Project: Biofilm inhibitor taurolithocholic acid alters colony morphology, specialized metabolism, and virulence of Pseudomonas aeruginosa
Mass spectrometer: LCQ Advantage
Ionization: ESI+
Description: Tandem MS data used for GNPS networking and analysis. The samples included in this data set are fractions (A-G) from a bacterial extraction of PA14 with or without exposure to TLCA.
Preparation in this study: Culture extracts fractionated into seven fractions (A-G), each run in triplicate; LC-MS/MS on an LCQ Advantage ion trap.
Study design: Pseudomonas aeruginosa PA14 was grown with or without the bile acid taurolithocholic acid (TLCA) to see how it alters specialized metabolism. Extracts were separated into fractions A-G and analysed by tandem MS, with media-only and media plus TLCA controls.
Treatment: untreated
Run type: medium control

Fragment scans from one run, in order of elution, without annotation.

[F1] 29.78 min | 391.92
# strong
148.89	166.66	278.64
# medium
259.83	260.48
# weak
112.13	112.73	149.91	165.50	257.38	258.81	276.14	279.77

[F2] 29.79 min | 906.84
# strong
428.74
# medium
354.73	358.46	429.72
# weak
266.96	298.56	324.96	340.81	342.21	355.76	359.53	372.53	502.76	888.50

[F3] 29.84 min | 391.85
# strong
148.82	166.61	278.66
# medium
260.38
# weak
112.10	112.75	149.59	165.69	242.48	259.52	277.83	279.76

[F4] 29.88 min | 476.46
# strong
335.56	352.11	363.82	364.79	380.40	381.34	417.90	425.91
# medium
336.60	348.05	350.15	353.15	362.85	418.63

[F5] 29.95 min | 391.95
# strong
148.85	166.65	278.62
# medium
260.33
# weak
112.66	148.16	149.73	162.42	165.80	167.61	258.12	259.11	277.76	279.67

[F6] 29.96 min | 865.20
# strong
474.82	492.29	864.92
# medium
334.56	352.18	363.49	489.98	491.51	506.21	847.93
# weak
484.82	503.83	804.37	827.93

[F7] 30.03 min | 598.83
# strong
485.81	541.98
# medium
298.92	354.98	410.91	411.72	417.41	467.15	542.64	580.89
# weak
242.57	306.41	362.47	418.50

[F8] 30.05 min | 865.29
# strong
474.84	492.10	864.95
# medium
490.98
# weak
334.51	350.61	480.12	489.98	506.63	604.08	670.03	707.30	736.03	863.61
